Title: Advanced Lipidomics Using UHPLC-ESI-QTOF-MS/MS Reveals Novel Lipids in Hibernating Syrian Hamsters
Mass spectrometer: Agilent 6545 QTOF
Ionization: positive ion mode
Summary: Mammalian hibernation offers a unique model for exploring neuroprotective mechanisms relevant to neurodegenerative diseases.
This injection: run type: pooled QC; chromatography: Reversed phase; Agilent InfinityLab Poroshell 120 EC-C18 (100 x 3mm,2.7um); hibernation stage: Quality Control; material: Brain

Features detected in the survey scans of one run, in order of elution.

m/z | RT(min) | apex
769.499 | 6.22 | 8.9e2
575.503 | 6.24 | 3.6e3
852.476 | 6.24 | 1.8e3
890.601 | 6.24 | 1.7e3
862.607 | 6.24 | 1.2e3
553.389 | 6.25 | 4.7e3
793.498 | 6.25 | 4.2e3
788.543 | 6.25 | 3.9e3
771.516 | 6.25 | 3.4e3
815.480 | 6.25 | 2.4e3
325.227 | 6.25 | 7.8e2
748.528 | 6.30 | 1.3e3
858.506 | 6.32 | 5.9e3
856.509 | 6.32 | 4.4e3
880.488 | 6.32 | 3.1e3
383.331 | 6.32 | 2.3e3
900.472 | 6.32 | 2.0e3
734.496 | 6.32 | 1.2e3
826.537 | 6.32 | 1.0e3
363.310 | 6.32 | 8.2e2
445.369 | 6.34 | 2.9e3
878.491 | 6.34 | 2.6e3
564.429 | 6.34 | 2.3e3
198.993 | 6.34 | 1.1e3
894.576 | 6.34 | 9.9e2
840.585 | 6.34 | 8.1e2
754.538 | 6.35 | 1.8e3
717.577 | 6.35 | 1.3e3
558.425 | 6.35 | 8.4e2
814.558 | 6.37 | 3.1e3
788.589 | 6.37 | 9.0e2
607.459 | 6.37 | 8.1e2
625.519 | 6.39 | 7.6e3
726.588 | 6.39 | 7.4e3
766.580 | 6.39 | 5.6e3
912.622 | 6.39 | 3.8e3
868.519 | 6.39 | 3.7e3
819.514 | 6.39 | 2.9e3
876.550 | 6.39 | 2.4e3
797.532 | 6.39 | 2.2e3
841.496 | 6.39 | 1.4e3
699.551 | 6.39 | 1.1e3
950.520 | 6.39 | 9.7e2
677.558 | 6.39 | 8.0e2
828.476 | 6.40 | 1.5e3
155.154 | 6.40 | 9.1e2
806.493 | 6.42 | 2.7e3
766.537 | 6.42 | 1.8e3
784.511 | 6.44 | 8.1e3
721.585 | 6.45 | 7.4e3
494.566 | 6.45 | 2.7e3
743.568 | 6.45 | 1.2e3
762.507 | 6.47 | 7.1e3
866.601 | 6.47 | 9.8e2
850.458 | 6.47 | 7.9e2
129.109 | 6.47 | 7.9e2
793.549 | 6.50 | 8.4e3
752.522 | 6.50 | 5.8e3
735.497 | 6.50 | 9.5e2
623.503 | 6.50 | 7.9e2
730.538 | 6.52 | 5.9e3
170.154 | 6.52 | 5.3e3
601.519 | 6.52 | 3.5e3
760.511 | 6.52 | 2.2e3
689.558 | 6.52 | 1.7e3
790.560 | 6.52 | 1.2e3
757.478 | 6.52 | 1.0e3
795.514 | 6.52 | 9.8e2
842.590 | 6.52 | 8.1e2
955.491 | 6.53 | 1.4e3
688.492 | 6.53 | 1.0e3
977.475 | 6.53 | 7.3e2
153.139 | 6.55 | 3.1e3
657.235 | 6.55 | 2.4e3
832.506 | 6.55 | 2.3e3
838.606 | 6.55 | 1.1e3
802.536 | 6.55 | 1.0e3
1209.782 | 6.55 | 8.7e2
966.482 | 6.55 | 8.7e2
854.491 | 6.57 | 1.2e3
339.290 | 6.57 | 9.6e2
876.473 | 6.57 | 9.3e2
810.527 | 6.58 | 8.4e3
678.506 | 6.58 | 1.7e3
659.516 | 6.58 | 1.3e3
873.547 | 6.58 | 9.1e2
613.519 | 6.60 | 2.9e3
895.531 | 6.60 | 1.1e3
554.441 | 6.60 | 1.1e3
698.498 | 6.60 | 1.1e3
692.523 | 6.60 | 9.0e2
719.533 | 6.62 | 4.2e3
740.528 | 6.62 | 2.4e3
888.621 | 6.62 | 2.4e3
1040.471 | 6.62 | 1.2e3
549.488 | 6.62 | 7.2e2
852.526 | 6.63 | 8.2e3
808.561 | 6.63 | 8.2e3
819.564 | 6.63 | 7.3e3
710.593 | 6.63 | 6.9e3
685.530 | 6.63 | 2.4e3
934.527 | 6.63 | 2.1e3
790.548 | 6.63 | 1.2e3
770.613 | 6.63 | 9.8e2
778.538 | 6.65 | 3.5e3
138.128 | 6.65 | 2.0e3
717.575 | 6.65 | 1.2e3
848.591 | 6.65 | 1.1e3
783.493 | 6.65 | 8.4e2
804.553 | 6.67 | 5.0e3
385.346 | 6.68 | 5.1e3
585.523 | 6.68 | 8.1e2
782.474 | 6.70 | 1.4e3
760.498 | 6.72 | 2.5e3
728.522 | 6.73 | 8.4e3
838.538 | 6.73 | 2.7e3
733.477 | 6.73 | 1.9e3
711.496 | 6.73 | 1.4e3
599.503 | 6.73 | 1.4e3
827.601 | 6.73 | 1.0e3
755.459 | 6.73 | 8.9e2
792.553 | 6.75 | 2.1e3
178.126 | 6.75 | 1.1e3
926.575 | 6.75 | 9.3e2
816.553 | 6.77 | 9.2e2
611.539 | 6.78 | 1.2e3
871.567 | 6.78 | 7.4e2
178.130 | 6.80 | 7.8e2
551.503 | 6.82 | 3.7e3
718.537 | 6.82 | 2.0e3
833.511 | 6.82 | 1.7e3
762.506 | 6.83 | 3.7e3
465.389 | 6.83 | 1.2e3
855.495 | 6.83 | 9.1e2
733.549 | 6.85 | 8.3e2
723.587 | 6.85 | 8.0e2
195.122 | 6.87 | 2.9e3
795.564 | 6.88 | 5.0e3
822.527 | 6.88 | 1.5e3
714.507 | 6.88 | 1.3e3
759.493 | 6.88 | 1.2e3
833.581 | 6.88 | 9.7e2
828.551 | 6.88 | 9.4e2
754.538 | 6.90 | 5.6e3
754.618 | 6.90 | 9.6e2
781.475 | 6.90 | 7.4e2
704.522 | 6.92 | 2.0e3
818.568 | 6.92 | 1.4e3
862.624 | 6.92 | 1.3e3
361.273 | 6.92 | 1.3e3
112.112 | 6.92 | 9.6e2
750.508 | 6.92 | 9.0e2
737.509 | 6.92 | 8.8e2
250.143 | 6.92 | 7.3e2
880.585 | 6.93 | 2.8e3
787.529 | 6.95 | 1.3e3
859.530 | 6.97 | 5.1e3
468.441 | 6.97 | 4.9e3
742.538 | 6.97 | 1.4e3
506.392 | 6.97 | 9.7e2
881.512 | 6.98 | 2.9e3
856.584 | 6.98 | 2.5e3
783.568 | 7.00 | 3.8e3
933.545 | 7.00 | 3.5e3
955.527 | 7.00 | 2.1e3
928.591 | 7.00 | 1.7e3
184.170 | 7.00 | 1.4e3
226.134 | 7.00 | 8.4e2
651.534 | 7.02 | 7.6e3
911.563 | 7.02 | 3.5e3
768.554 | 7.02 | 2.3e3
725.512 | 7.02 | 7.3e2
850.606 | 7.03 | 1.6e3
526.293 | 7.03 | 8.3e2
764.522 | 7.07 | 5.8e3
164.926 | 7.07 | 1.0e3
730.618 | 7.08 | 5.4e3
551.503 | 7.10 | 5.1e3
752.600 | 7.10 | 1.9e3
854.540 | 7.10 | 1.3e3
745.498 | 7.10 | 1.2e3
746.508 | 7.10 | 9.8e2
776.523 | 7.10 | 8.6e2
748.592 | 7.10 | 8.6e2
730.537 | 7.12 | 3.8e3
798.527 | 7.12 | 8.7e2
840.545 | 7.12 | 7.6e2
510.488 | 7.13 | 2.9e3
532.470 | 7.13 | 2.0e3
586.441 | 7.13 | 9.4e2
603.534 | 7.15 | 7.1e3
644.492 | 7.15 | 3.0e3
885.546 | 7.15 | 2.3e3
492.477 | 7.15 | 1.7e3
907.527 | 7.15 | 1.4e3
863.563 | 7.15 | 1.1e3
178.128 | 7.15 | 7.4e2
815.542 | 7.17 | 1.1e3
762.508 | 7.17 | 8.6e2
202.217 | 7.17 | 7.5e2
445.369 | 7.18 | 1.6e3
777.555 | 7.20 | 1.2e3
421.361 | 7.20 | 7.6e2
759.564 | 7.22 | 3.8e3
713.567 | 7.22 | 2.1e3
1119.476 | 7.22 | 1.6e3
953.509 | 7.22 | 1.2e3
1029.520 | 7.22 | 1.0e3
788.591 | 7.22 | 9.1e2
1039.523 | 7.22 | 7.4e2
761.627 | 7.23 | 7.1e3
914.637 | 7.23 | 3.3e3
1013.531 | 7.23 | 2.9e3
852.621 | 7.23 | 2.4e3
793.496 | 7.23 | 2.2e3
973.516 | 7.23 | 2.1e3
740.557 | 7.23 | 1.8e3
672.538 | 7.23 | 1.7e3
802.605 | 7.23 | 1.6e3
667.527 | 7.23 | 1.4e3
741.528 | 7.23 | 1.2e3
742.536 | 7.23 | 1.0e3
1016.506 | 7.23 | 8.3e2
774.608 | 7.23 | 7.7e2
816.551 | 7.23 | 7.3e2
794.569 | 7.25 | 6.3e3
744.554 | 7.25 | 5.8e3
795.568 | 7.25 | 5.8e3
813.547 | 7.25 | 2.7e3
814.541 | 7.25 | 2.5e3
716.556 | 7.25 | 1.4e3
564.429 | 7.25 | 1.0e3
790.580 | 7.25 | 7.4e2
890.637 | 7.27 | 2.7e3
834.589 | 7.27 | 2.1e3
826.605 | 7.27 | 1.5e3
734.553 | 7.27 | 1.3e3
1360.286 | 7.27 | 9.9e2
341.303 | 7.27 | 8.2e2
869.618 | 7.27 | 7.6e2
854.600 | 7.27 | 7.5e2
423.336 | 7.28 | 8.5e3
457.321 | 7.28 | 5.9e3
620.468 | 7.28 | 4.3e3
878.601 | 7.28 | 4.1e3
749.531 | 7.28 | 3.8e3
437.352 | 7.28 | 3.5e3
925.519 | 7.28 | 3.3e3
823.551 | 7.28 | 2.2e3
184.073 | 7.28 | 1.9e3
776.578 | 7.28 | 1.6e3
1585.066 | 7.28 | 1.3e3
1334.776 | 7.28 | 1.1e3
748.527 | 7.28 | 1.0e3
383.268 | 7.28 | 9.0e2
1345.765 | 7.28 | 7.2e2
429.289 | 7.30 | 8.2e3
803.569 | 7.30 | 7.6e3
651.534 | 7.30 | 7.5e3
845.530 | 7.30 | 5.4e3
874.498 | 7.30 | 4.3e3
415.274 | 7.30 | 2.8e3
787.490 | 7.30 | 2.6e3
740.523 | 7.30 | 1.9e3
842.531 | 7.30 | 1.8e3
718.539 | 7.30 | 1.5e3
767.497 | 7.30 | 1.1e3
798.565 | 7.30 | 8.9e2
471.322 | 7.30 | 7.4e2
479.255 | 7.30 | 7.3e2
1672.077 | 7.32 | 6.0e3
383.330 | 7.32 | 4.1e3
1694.058 | 7.32 | 3.6e3
788.521 | 7.32 | 2.0e3
385.346 | 7.32 | 1.9e3
754.538 | 7.32 | 1.7e3
822.572 | 7.32 | 1.6e3
780.551 | 7.32 | 1.3e3
238.093 | 7.32 | 9.5e2
742.582 | 7.33 | 7.9e3
724.571 | 7.33 | 5.8e3
381.315 | 7.33 | 1.8e3
1320.257 | 7.33 | 1.4e3
438.355 | 7.33 | 1.3e3
1691.028 | 7.33 | 8.2e2
728.520 | 7.35 | 5.0e3
880.616 | 7.35 | 2.3e3
785.581 | 7.35 | 2.0e3
343.296 | 7.35 | 1.7e3
1298.274 | 7.35 | 1.6e3
397.304 | 7.35 | 9.6e2
1620.043 | 7.35 | 9.0e2
1642.026 | 7.35 | 7.3e2
834.566 | 7.37 | 4.0e3
544.457 | 7.37 | 2.2e3
1598.062 | 7.37 | 1.9e3
653.545 | 7.37 | 1.6e3
1309.265 | 7.37 | 1.5e3
856.545 | 7.37 | 1.3e3
779.571 | 7.37 | 1.2e3
686.555 | 7.37 | 1.1e3
1331.247 | 7.37 | 1.0e3
896.479 | 7.37 | 1.0e3
1272.260 | 7.37 | 9.0e2
590.598 | 7.37 | 8.5e2
1342.240 | 7.37 | 8.3e2
439.376 | 7.37 | 8.0e2
673.540 | 7.37 | 8.0e2
984.492 | 7.38 | 3.6e3
767.583 | 7.38 | 2.8e3
770.569 | 7.38 | 2.6e3
818.598 | 7.38 | 1.1e3
717.571 | 7.38 | 1.0e3
1283.253 | 7.38 | 7.6e2
735.585 | 7.40 | 2.3e3
624.502 | 7.40 | 2.3e3
820.582 | 7.40 | 2.0e3
694.561 | 7.40 | 1.2e3
752.523 | 7.40 | 1.1e3
1090.437 | 7.40 | 1.0e3
747.600 | 7.40 | 9.7e2
666.602 | 7.40 | 7.6e2
940.653 | 7.42 | 4.1e3
682.557 | 7.42 | 3.8e3
828.474 | 7.42 | 2.2e3
1642.103 | 7.42 | 1.9e3
753.554 | 7.42 | 1.4e3
1283.783 | 7.42 | 1.3e3
804.606 | 7.42 | 1.0e3
665.444 | 7.42 | 7.9e2
1294.272 | 7.43 | 9.0e2
558.485 | 7.45 | 6.1e3
886.514 | 7.45 | 1.5e3
1016.498 | 7.45 | 1.0e3
1306.265 | 7.45 | 9.9e2
880.649 | 7.45 | 9.8e2
1000.474 | 7.45 | 9.6e2
974.510 | 7.45 | 9.4e2
913.529 | 7.47 | 2.7e3
865.523 | 7.47 | 2.5e3
1664.084 | 7.47 | 7.7e2
935.552 | 7.47 | 7.7e2
854.530 | 7.47 | 7.5e2
603.534 | 7.48 | 6.9e3
936.549 | 7.48 | 2.6e3
868.544 | 7.48 | 1.2e3
316.234 | 7.48 | 8.3e2
772.523 | 7.50 | 2.9e3
797.530 | 7.50 | 1.8e3
585.481 | 7.50 | 1.1e3
819.513 | 7.50 | 7.5e2
884.539 | 7.52 | 1.0e3
668.572 | 7.52 | 1.0e3
920.613 | 7.52 | 8.7e2
1268.767 | 7.52 | 8.3e2
178.124 | 7.52 | 8.0e2
775.547 | 7.52 | 7.9e2
1538.114 | 7.53 | 3.7e3
746.511 | 7.53 | 1.4e3
384.295 | 7.53 | 8.4e2
388.317 | 7.53 | 7.8e2
1235.843 | 7.55 | 3.8e3
850.606 | 7.55 | 3.5e3
787.643 | 7.55 | 2.0e3
1194.817 | 7.55 | 2.0e3
942.482 | 7.55 | 1.2e3
669.576 | 7.55 | 7.4e2
1568.091 | 7.55 | 7.4e2
627.534 | 7.57 | 7.5e3
857.600 | 7.57 | 4.9e3
1464.098 | 7.57 | 4.8e3
816.574 | 7.57 | 2.4e3
799.547 | 7.57 | 2.2e3
542.514 | 7.57 | 1.7e3
822.533 | 7.57 | 1.6e3
843.513 | 7.57 | 1.0e3
770.510 | 7.58 | 7.9e3
832.508 | 7.58 | 6.5e3
854.489 | 7.58 | 3.1e3
829.015 | 7.58 | 1.3e3
683.523 | 7.58 | 8.7e2
643.529 | 7.58 | 7.7e2
719.593 | 7.60 | 4.1e3
839.514 | 7.60 | 2.8e3
846.597 | 7.60 | 2.5e3
936.493 | 7.60 | 1.2e3
738.543 | 7.60 | 8.1e2
779.569 | 7.62 | 7.0e3
936.568 | 7.62 | 8.8e2
805.053 | 7.62 | 8.3e2
844.618 | 7.63 | 3.0e3
962.564 | 7.63 | 8.4e2
862.537 | 7.65 | 8.3e3
898.607 | 7.65 | 3.9e3
870.540 | 7.65 | 3.0e3
1600.057 | 7.65 | 2.1e3
884.520 | 7.65 | 1.5e3
1644.020 | 7.65 | 1.2e3
939.543 | 7.65 | 9.8e2
1237.250 | 7.65 | 7.4e2
